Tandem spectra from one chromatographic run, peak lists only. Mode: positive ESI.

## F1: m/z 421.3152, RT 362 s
Abundant, 50-100%: 376.260 | Less abundant, 10-50%: 377.261, 394.271 | Low abundance, 0-10%: 302.187, 293.187, 292.201, 209.128, 378.269, 358.249, 395.269, 303.188, 376.153

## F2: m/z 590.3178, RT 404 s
Abundant, 50-100%: 146.982, 531.247, 385.275 | Less abundant, 10-50%: 407.256, 532.256, 386.274, 408.260, 164.993 | Low abundance, 0-10%: 86.098, 533.246, 184.070, 240.095, 131.085, 107.088, 147.986, 532.206, 117.069

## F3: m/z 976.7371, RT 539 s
Abundant, 50-100%: 304.265, 306.279, 575.503 | Less abundant, 10-50%: 282.278, 573.487, 305.267, 597.488, 574.492, 576.506, 307.282 | Low abundance, 0-10%: 598.487, 283.283, 304.214, 135.118, 184.076, 263.234

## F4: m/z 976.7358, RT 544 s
Abundant, 50-100%: 304.263, 306.282, 575.501, 573.485 | Less abundant, 10-50%: 282.279, 305.269, 576.504, 597.488, 307.283, 574.490, 598.489 | Low abundance, 0-10%: 577.515, 283.280, 304.208, 306.224, 184.073, 239.238, 121.098

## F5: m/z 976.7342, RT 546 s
Abundant, 50-100%: 304.263, 306.280, 575.502 | Less abundant, 10-50%: 282.280, 573.489, 305.265, 576.507, 597.489, 574.485, 307.283 | Low abundance, 0-10%: 598.485, 283.279, 308.289, 577.514, 184.073

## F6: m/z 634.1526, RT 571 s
Abundant, 50-100%: 634.153 | Less abundant, 10-50%: 356.071, 184.072 | Low abundance, 0-10%: 299.075, 358.063

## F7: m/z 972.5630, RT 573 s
Abundant, 50-100%: 669.487, 304.264, 670.490, 306.276, 575.503 | Less abundant, 10-50%: 282.278, 573.485, 597.491, 576.504, 220.039, 385.276, 307.281, 574.498, 888.521, 206.102 | Low abundance, 0-10%: 889.518, 671.488, 305.268, 188.091, 184.074, 304.077, 95.086

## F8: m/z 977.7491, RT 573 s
Abundant, 50-100%: 304.264, 306.280 | Less abundant, 10-50%: 575.504, 282.281, 573.487, 576.505, 597.485, 305.268, 574.488, 283.283, 307.283 | Low abundance, 0-10%: 598.496, 577.506, 671.498, 670.490, 306.233, 184.073, 308.285, 599.498, 239.239, 304.197, 164.010

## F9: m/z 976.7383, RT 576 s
Abundant, 50-100%: 304.263, 306.279, 575.499 | Less abundant, 10-50%: 573.487, 282.279, 576.509, 305.268, 307.282, 597.492, 574.492 | Low abundance, 0-10%: 283.283, 577.512, 598.494, 184.074, 306.224, 239.233, 317.241, 599.499

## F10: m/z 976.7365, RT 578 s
Abundant, 50-100%: 304.264, 306.279 | Less abundant, 10-50%: 575.504, 282.279, 573.487, 576.506, 597.490, 305.268, 307.279, 574.494 | Low abundance, 0-10%: 598.494, 577.508, 283.276, 184.072, 263.233, 599.503

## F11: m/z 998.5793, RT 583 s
Abundant, 50-100%: 695.505, 696.509 | Less abundant, 10-50%: 697.509 | Low abundance, 0-10%: 306.280, 914.533, 188.092, 304.262, 220.036, 962.555, 304.078, 998.570, 597.479, 206.102, 152.070, 424.225, 268.058, 286.072, 385.275, 599.498, 915.539, 698.513, 426.239

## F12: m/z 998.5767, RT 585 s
Abundant, 50-100%: 695.504, 696.504 | Less abundant, 10-50%: 306.276, 697.510, 599.509 | Low abundance, 0-10%: 832.494, 188.092, 914.534, 424.223, 304.266, 915.530, 304.083, 597.485, 220.038, 833.501, 206.102, 426.233, 152.072, 385.275, 962.564, 307.284, 131.085

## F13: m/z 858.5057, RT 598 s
Abundant, 50-100%: 184.074 | Less abundant, 10-50%: 185.076, 717.485, 858.505, 164.009 | Low abundance, 0-10%: 186.077, 718.489, 815.462, 854.562, 855.562, 120.966, 695.506, 816.465, 124.998, 719.495, 487.222, 696.508, 86.096, 196.074, 856.575, 187.080

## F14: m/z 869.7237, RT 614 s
Abundant, 50-100%: 184.073, 869.722 | Less abundant, 10-50%: 185.077 | Low abundance, 0-10%: 866.575, 867.569, 319.225, 613.481, 685.613, 867.677, 687.629, 686.619, 573.486, 86.098, 575.502, 124.999, 208.001

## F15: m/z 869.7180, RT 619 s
Abundant, 50-100%: 184.074, 869.721 | Low abundance, 0-10%: 319.226, 866.563, 867.581, 613.480, 185.074, 685.612, 320.230, 592.498, 573.488, 575.500, 686.616, 552.508, 687.631, 109.102, 146.982

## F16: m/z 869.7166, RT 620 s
Abundant, 50-100%: 184.073, 869.721 | Less abundant, 10-50%: 866.571 | Low abundance, 0-10%: 185.077, 319.226, 685.612, 613.479, 599.503, 320.231, 867.590, 186.077, 614.491, 551.499, 867.532, 686.632, 687.619, 575.499, 733.614, 86.096, 573.486, 261.222, 305.977

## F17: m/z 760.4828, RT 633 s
Abundant, 50-100%: 184.073 | Less abundant, 10-50%: 619.472, 164.008, 623.502, 760.489, 717.448, 620.475, 120.967, 597.485 | Low abundance, 0-10%: 718.449, 598.496, 185.076, 369.334, 621.475, 313.276, 131.084

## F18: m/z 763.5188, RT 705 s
Abundant, 50-100%: 101.071, 623.503 | Less abundant, 10-50%: 624.506 | Low abundance, 0-10%: 184.071, 313.273, 625.516, 102.075, 85.101, 282.278

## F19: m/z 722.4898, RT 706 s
Abundant, 50-100%: 685.436 | Less abundant, 10-50%: 686.441, 607.391, 551.328, 552.331, 663.452 | Low abundance, 0-10%: 495.269, 608.394, 664.459, 359.252

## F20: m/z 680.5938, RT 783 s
Abundant, 50-100%: 680.596 | Low abundance, 0-10%: 680.496

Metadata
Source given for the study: food metagenome
Instrument: maXis
Extract: ethanol
Method: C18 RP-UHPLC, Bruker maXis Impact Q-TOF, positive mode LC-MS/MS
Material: food and beverage
Dataset: Global Foodomics dataset 3500
Keywords: food
MassIVE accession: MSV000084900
